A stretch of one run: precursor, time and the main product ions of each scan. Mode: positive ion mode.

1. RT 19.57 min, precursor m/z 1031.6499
{"peakList": [[529.244, 7], [919.424, 14], [975.448, 100], [976.477, 19]]}

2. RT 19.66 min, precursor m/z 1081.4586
{"peakList": [[263.000, 12], [319.101, 13], [375.166, 59], [431.278, 51], [486.677, 10], [487.298, 100], [488.031, 6], [595.183, 20]]}

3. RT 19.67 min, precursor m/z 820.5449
{"peakList": [[245.228, 6], [263.239, 10], [280.266, 18], [319.112, 6], [375.175, 100], [431.238, 55], [487.300, 14]]}

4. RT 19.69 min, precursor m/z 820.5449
{"peakList": [[245.182, 8], [263.177, 13], [280.233, 41], [316.236, 9], [334.210, 100], [375.208, 12], [431.185, 24], [487.285, 77]]}

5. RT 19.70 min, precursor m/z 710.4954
{"peakList": [[105.976, 5], [157.045, 5], [186.816, 6], [224.203, 100], [239.013, 5], [241.966, 5], [245.295, 5], [262.106, 6], [288.811, 5], [319.107, 6], [325.882, 5], [368.070, 7], [375.178, 40], [431.242, 17], [504.322, 11], [666.765, 6]]}

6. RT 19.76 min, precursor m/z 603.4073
{"peakList": [[543.315, 7], [544.347, 5], [545.339, 100], [547.172, 12], [548.352, 4], [561.295, 5]]}

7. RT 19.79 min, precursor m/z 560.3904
{"peakList": [[319.112, 19], [375.174, 100], [431.236, 16]]}

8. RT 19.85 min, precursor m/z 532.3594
{"peakList": [[375.175, 95], [431.238, 100], [487.300, 43], [532.358, 7]]}

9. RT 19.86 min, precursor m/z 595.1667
{"peakList": [[215.106, 5], [222.999, 4], [271.173, 10], [279.058, 17], [335.151, 39], [388.988, 12], [407.002, 7], [483.045, 17], [509.106, 13], [539.150, 100], [565.165, 67]]}

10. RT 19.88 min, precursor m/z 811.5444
{"peakList": [[262.181, 10], [277.199, 5], [290.166, 28], [294.202, 5], [325.196, 100], [375.134, 5], [431.180, 8], [487.211, 38], [793.520, 6], [794.543, 35]]}

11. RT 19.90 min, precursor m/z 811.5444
{"peakList": [[262.099, 11], [277.151, 5], [289.216, 4], [290.157, 27], [294.272, 8], [325.187, 100], [431.196, 9], [486.685, 4], [487.291, 33], [793.477, 9], [794.553, 42]]}

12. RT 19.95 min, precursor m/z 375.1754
{"peakList": [[263.049, 58], [319.112, 100], [375.175, 47]]}

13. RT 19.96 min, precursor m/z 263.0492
{"peakList": [[81.056, 12], [121.103, 6], [136.984, 6], [149.121, 19], [179.068, 5], [182.935, 17], [184.918, 5], [245.234, 100], [245.850, 5]]}

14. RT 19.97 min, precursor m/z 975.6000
{"peakList": [[262.993, 5], [319.155, 11], [320.167, 7], [375.191, 48], [376.185, 44], [377.220, 18], [431.247, 33], [432.239, 41], [433.222, 17], [487.273, 59], [488.307, 100], [489.328, 53]]}

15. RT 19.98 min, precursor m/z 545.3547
{"peakList": [[104.108, 58], [105.111, 9], [184.075, 100], [185.078, 24], [527.340, 6], [545.348, 22]]}

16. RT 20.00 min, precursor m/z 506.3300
{"peakList": [[102.882, 7], [266.798, 6], [319.104, 12], [320.110, 8], [359.128, 6], [375.167, 28], [376.180, 67], [377.181, 100], [396.020, 7], [427.968, 5], [430.221, 7], [431.228, 13], [432.239, 26], [433.245, 66], [434.495, 6], [486.548, 6], [489.308, 28]]}

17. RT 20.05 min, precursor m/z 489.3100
{"peakList": [[263.040, 5], [319.107, 8], [320.113, 22], [321.117, 20], [376.178, 59], [377.181, 100], [432.232, 5], [433.244, 9], [453.202, 5]]}

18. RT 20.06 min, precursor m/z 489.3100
{"peakList": [[376.186, 7], [377.181, 12], [432.317, 31], [433.240, 100]]}

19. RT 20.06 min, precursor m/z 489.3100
{"peakList": [[376.209, 7], [377.199, 12], [432.322, 31], [433.265, 100]]}

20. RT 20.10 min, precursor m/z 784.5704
{"peakList": [[263.189, 7], [280.232, 11], [281.146, 5], [298.196, 100], [487.318, 26], [728.507, 16], [765.126, 4], [766.484, 80]]}

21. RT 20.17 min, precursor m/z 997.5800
{"peakList": [[509.288, 60], [510.309, 100], [511.329, 58], [997.585, 4]]}

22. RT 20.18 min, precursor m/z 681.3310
{"peakList": [[116.969, 18], [117.958, 5], [175.979, 6], [195.037, 100], [271.140, 5], [296.140, 6], [375.158, 10], [376.159, 11], [381.982, 6], [393.956, 6], [401.745, 6], [431.235, 10], [432.231, 7], [440.789, 7], [449.912, 5], [487.095, 6], [488.298, 7], [599.769, 6]]}

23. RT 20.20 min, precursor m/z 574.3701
{"peakList": [[375.174, 100], [431.237, 93], [487.302, 28]]}

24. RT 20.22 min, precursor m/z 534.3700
{"peakList": [[320.115, 5], [375.176, 19], [376.179, 75], [377.180, 100], [431.241, 5], [432.241, 40], [433.244, 79], [488.303, 6], [489.308, 29]]}

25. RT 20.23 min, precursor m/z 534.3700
{"peakList": [[431.233, 5], [432.228, 22], [433.218, 14], [487.459, 12], [488.335, 100], [489.311, 73]]}

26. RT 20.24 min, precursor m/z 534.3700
{"peakList": [[431.237, 6], [432.238, 24], [433.226, 13], [487.567, 15], [488.336, 100], [489.291, 64]]}

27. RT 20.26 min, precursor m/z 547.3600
{"peakList": [[486.358, 5], [487.355, 61], [488.331, 39], [529.391, 23], [530.395, 100], [538.656, 5]]}

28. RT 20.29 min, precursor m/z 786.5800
{"peakList": [[280.340, 7], [281.285, 10], [282.272, 13], [298.240, 36], [299.273, 41], [300.214, 19], [487.289, 11], [488.378, 13], [489.428, 10], [730.593, 9], [767.185, 7], [768.529, 100]]}

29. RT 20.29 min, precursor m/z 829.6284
{"peakList": [[120.991, 4], [163.794, 4], [169.978, 5], [252.939, 5], [321.262, 4], [359.130, 5], [366.999, 4], [373.139, 4], [375.156, 11], [421.654, 4], [493.001, 4], [495.110, 4], [531.265, 66], [532.268, 100], [533.632, 5], [559.619, 4], [750.671, 4], [769.272, 4]]}

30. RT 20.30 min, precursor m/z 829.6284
{"peakList": [[531.325, 61], [532.390, 100], [821.021, 4]]}

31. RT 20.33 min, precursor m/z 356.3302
{"peakList": [[99.030, 4], [108.046, 6], [110.098, 11], [117.010, 8], [128.108, 100], [192.080, 11], [247.143, 5], [285.012, 34], [286.012, 67], [320.258, 33], [350.783, 4]]}

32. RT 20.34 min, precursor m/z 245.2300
{"peakList": [[107.093, 6], [119.065, 25], [121.084, 37], [123.052, 15], [133.038, 53], [135.087, 26], [137.156, 13], [147.099, 79], [149.062, 36], [151.085, 8], [161.095, 89], [163.116, 46], [175.106, 100], [177.102, 8], [189.141, 68], [203.151, 29], [217.167, 40]]}

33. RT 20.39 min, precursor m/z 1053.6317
{"peakList": [[509.328, 63], [545.699, 36], [561.198, 25], [566.492, 42], [567.419, 54], [585.028, 38], [667.267, 51], [728.600, 27], [817.369, 28], [856.696, 28], [929.867, 45], [993.387, 36], [995.612, 40], [997.540, 86], [1021.327, 26], [1035.651, 43], [1036.936, 100], [1044.049, 31]]}

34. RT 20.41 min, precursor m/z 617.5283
{"peakList": [[131.120, 8], [291.282, 10], [320.318, 100], [377.152, 5], [483.370, 4], [487.465, 8], [525.103, 6], [528.915, 5], [529.600, 5], [559.468, 18], [573.525, 5], [574.403, 5], [585.370, 14], [599.582, 13], [600.492, 34]]}

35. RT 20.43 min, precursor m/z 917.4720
{"peakList": [[255.323, 7], [375.691, 11], [431.250, 100], [432.295, 11], [487.360, 24], [531.298, 6], [665.429, 7], [673.964, 6], [761.420, 11], [805.295, 7], [832.578, 8], [861.470, 32], [873.320, 19], [882.473, 11], [887.997, 31], [888.913, 15], [899.290, 80], [900.565, 14]]}

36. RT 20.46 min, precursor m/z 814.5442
{"peakList": [[184.058, 51], [383.359, 16], [443.423, 18], [467.405, 16], [487.030, 47], [487.653, 19], [510.233, 19], [535.313, 15], [545.291, 15], [629.526, 100], [741.492, 19], [769.442, 19], [772.458, 17], [785.386, 17], [795.660, 27], [797.083, 67], [797.774, 29], [804.735, 18]]}

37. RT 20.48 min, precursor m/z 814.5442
{"peakList": [[184.128, 35], [325.195, 18], [384.312, 20], [431.139, 22], [487.305, 73], [628.716, 18], [629.662, 72], [656.153, 19], [658.581, 27], [659.356, 17], [751.427, 23], [758.909, 20], [762.700, 18], [779.437, 22], [796.702, 62], [797.726, 100], [804.980, 21], [806.066, 21]]}

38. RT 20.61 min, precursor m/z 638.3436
{"peakList": [[526.199, 4], [581.353, 17], [582.319, 100], [583.329, 6], [621.384, 26]]}

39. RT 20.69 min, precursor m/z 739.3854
{"peakList": [[253.121, 18], [283.273, 15], [431.382, 20], [432.293, 64], [465.349, 14], [477.379, 21], [487.342, 30], [488.360, 100], [522.481, 17], [525.427, 19], [545.379, 27], [681.590, 23], [683.219, 42], [699.456, 18], [705.626, 21], [720.627, 14], [721.813, 25], [722.559, 35]]}

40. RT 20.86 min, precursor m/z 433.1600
{"peakList": [[223.009, 4], [244.971, 6], [279.040, 16], [321.011, 25], [322.954, 5], [376.187, 21], [377.129, 100], [415.247, 4]]}

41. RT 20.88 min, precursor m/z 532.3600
{"peakList": [[375.175, 97], [431.238, 100], [487.301, 43], [532.360, 8]]}

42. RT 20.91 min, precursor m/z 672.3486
{"peakList": [[186.077, 31], [526.334, 24], [531.362, 18], [532.318, 29], [547.692, 17], [562.481, 30], [577.225, 89], [595.196, 16], [599.481, 34], [609.550, 21], [614.442, 68], [627.423, 67], [636.544, 48], [637.196, 85], [640.384, 18], [654.542, 61], [655.306, 100], [656.053, 16]]}

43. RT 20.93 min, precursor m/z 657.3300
{"peakList": [[181.028, 22], [283.112, 11], [284.115, 13], [313.122, 34], [314.126, 27], [315.128, 16], [369.186, 34], [370.189, 49], [371.191, 28], [488.135, 12], [489.138, 12], [543.196, 18], [544.199, 84], [545.201, 100], [599.262, 6], [600.261, 60], [601.264, 100], [657.327, 31]]}

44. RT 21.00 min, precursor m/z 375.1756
{"peakList": [[263.049, 42], [319.112, 100], [375.175, 68]]}

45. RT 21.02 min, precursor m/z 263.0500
{"peakList": [[95.117, 6], [109.145, 7], [135.142, 7], [137.167, 4], [149.152, 10], [151.181, 5], [161.160, 8], [163.176, 9], [165.206, 11], [175.225, 5], [189.099, 5], [217.276, 5], [245.193, 100]]}

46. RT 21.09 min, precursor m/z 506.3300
{"peakList": [[375.176, 5], [376.178, 41], [377.180, 58], [432.240, 30], [433.244, 100], [489.307, 66]]}

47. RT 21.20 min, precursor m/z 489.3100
{"peakList": [[319.110, 5], [320.116, 16], [321.117, 17], [375.171, 8], [376.179, 58], [377.181, 100], [432.239, 5], [433.245, 12], [489.311, 7]]}

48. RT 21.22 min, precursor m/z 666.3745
{"peakList": [[271.207, 7], [279.116, 9], [335.180, 10], [433.158, 6], [453.126, 7], [509.189, 41], [565.252, 14], [621.315, 100]]}

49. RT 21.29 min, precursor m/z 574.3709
{"peakList": [[121.067, 4], [133.087, 12], [177.115, 4], [375.176, 100], [431.238, 75], [487.302, 14], [556.271, 5]]}

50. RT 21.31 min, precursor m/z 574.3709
{"peakList": [[291.232, 7], [335.218, 5], [403.277, 11], [431.298, 8], [448.289, 7], [487.298, 56], [511.387, 6], [516.433, 5], [529.364, 100], [556.502, 8], [557.446, 8], [565.516, 4]]}

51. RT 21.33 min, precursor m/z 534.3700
{"peakList": [[123.890, 5], [184.163, 6], [198.890, 5], [207.033, 5], [254.203, 5], [256.892, 6], [257.315, 4], [316.015, 6], [320.115, 11], [375.176, 14], [376.178, 75], [377.181, 100], [396.171, 5], [432.241, 14], [433.243, 42], [494.946, 5]]}

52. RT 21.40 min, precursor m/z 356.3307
{"peakList": [[193.181, 11], [246.268, 30], [264.298, 67], [268.119, 20], [269.177, 13], [281.296, 20], [282.253, 94], [296.127, 13], [298.219, 10], [310.275, 10], [311.335, 22], [320.258, 95], [321.335, 10], [324.338, 9], [326.150, 29], [327.178, 22], [338.345, 90], [339.279, 100]]}

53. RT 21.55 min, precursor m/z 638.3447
{"peakList": [[393.089, 7], [394.093, 7], [525.184, 10], [526.187, 24], [581.247, 14], [582.250, 100], [638.342, 12]]}

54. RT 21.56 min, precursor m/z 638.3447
{"peakList": [[581.374, 17], [582.286, 100], [583.251, 5], [621.440, 18]]}

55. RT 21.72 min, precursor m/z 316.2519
{"peakList": [[117.035, 11], [118.075, 7], [133.048, 6], [134.075, 5], [165.000, 4], [166.170, 5], [209.189, 5], [210.078, 9], [255.277, 5], [298.262, 14], [299.182, 100]]}

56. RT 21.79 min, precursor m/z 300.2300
{"peakList": [[163.149, 3], [164.153, 4], [174.136, 3], [182.164, 3], [183.173, 1], [222.996, 1], [223.204, 1], [227.166, 2], [228.170, 9], [245.177, 7], [246.180, 17], [264.191, 1], [282.218, 3], [300.232, 100]]}

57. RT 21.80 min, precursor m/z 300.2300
{"peakList": [[227.097, 51], [228.127, 97], [281.238, 11], [282.208, 100], [283.192, 6]]}

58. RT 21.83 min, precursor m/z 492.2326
{"peakList": [[153.865, 5], [184.074, 6], [206.059, 5], [208.990, 6], [261.903, 5], [277.286, 4], [279.115, 4], [368.657, 5], [391.112, 6], [436.130, 7], [447.172, 100]]}

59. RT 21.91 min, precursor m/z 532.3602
{"peakList": [[375.175, 100], [431.238, 99], [487.301, 46], [532.360, 8]]}

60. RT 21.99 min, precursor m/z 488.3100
{"peakList": [[133.042, 12], [319.112, 14], [320.116, 13], [375.175, 36], [376.179, 100], [432.242, 21], [471.237, 5]]}

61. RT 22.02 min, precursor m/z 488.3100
{"peakList": [[375.119, 5], [376.167, 13], [431.237, 20], [432.227, 100]]}

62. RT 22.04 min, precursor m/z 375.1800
{"peakList": [[263.049, 23], [319.112, 94], [375.175, 100]]}

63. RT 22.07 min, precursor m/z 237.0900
{"peakList": [[116.969, 100], [134.980, 14], [152.990, 4], [195.038, 81]]}

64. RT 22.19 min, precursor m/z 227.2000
{"peakList": [[102.125, 100], [116.123, 29], [121.121, 9], [130.130, 10], [137.125, 5], [139.131, 9], [171.135, 16], [173.170, 10], [224.190, 17]]}

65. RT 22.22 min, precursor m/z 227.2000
{"peakList": [[57.085, 10], [86.092, 15], [116.085, 100], [130.062, 68], [144.190, 74], [156.156, 13], [158.150, 83], [167.193, 24], [172.011, 26], [186.237, 45], [191.108, 15], [209.107, 14], [211.202, 11]]}

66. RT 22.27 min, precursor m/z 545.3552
{"peakList": [[318.227, 47], [319.016, 11], [357.163, 10], [399.437, 8], [412.300, 10], [479.519, 21], [482.317, 8], [485.419, 13], [489.213, 17], [500.351, 12], [503.433, 11], [509.365, 22], [513.369, 22], [517.313, 11], [527.606, 100], [528.507, 16], [536.686, 9], [537.320, 10]]}

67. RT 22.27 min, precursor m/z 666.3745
{"peakList": [[271.208, 6], [279.117, 8], [335.180, 11], [433.158, 5], [453.127, 6], [509.190, 39], [565.253, 15], [621.316, 100]]}

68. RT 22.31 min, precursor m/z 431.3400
{"peakList": [[95.026, 6], [98.985, 57], [161.073, 5], [208.955, 20], [210.952, 12], [225.045, 19], [225.069, 5], [319.111, 30], [361.030, 7], [375.174, 100], [413.081, 10]]}

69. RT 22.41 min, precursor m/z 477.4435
{"peakList": [[250.174, 100], [414.352, 10], [432.429, 6], [459.411, 11], [460.344, 8]]}

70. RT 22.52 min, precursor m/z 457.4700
{"peakList": [[132.890, 84], [164.106, 82], [192.848, 85], [300.175, 94], [301.121, 100], [305.011, 92], [320.665, 100]]}

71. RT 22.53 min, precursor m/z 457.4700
{"peakList": [[228.204, 58], [229.216, 100], [230.210, 56], [439.305, 13]]}

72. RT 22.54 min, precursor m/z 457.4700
{"peakList": [[228.179, 57], [229.186, 100], [230.155, 65], [439.372, 12]]}

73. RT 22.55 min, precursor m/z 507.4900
{"peakList": [[228.211, 6], [263.275, 5], [280.264, 51], [394.380, 13], [449.331, 100], [453.479, 23], [475.225, 6], [489.458, 9], [490.357, 23]]}

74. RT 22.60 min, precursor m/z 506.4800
{"peakList": [[278.270, 10], [279.213, 14], [393.296, 34], [461.186, 17], [488.367, 15], [489.309, 100], [489.949, 8]]}

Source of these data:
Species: Mus musculus
MS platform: LTQ Orbitrap Velos
Preparation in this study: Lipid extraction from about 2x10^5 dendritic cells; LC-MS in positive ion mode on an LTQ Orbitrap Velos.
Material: dendritic cells
Method: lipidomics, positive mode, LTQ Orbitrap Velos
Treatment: mock inoculum
Time: 4 h
Data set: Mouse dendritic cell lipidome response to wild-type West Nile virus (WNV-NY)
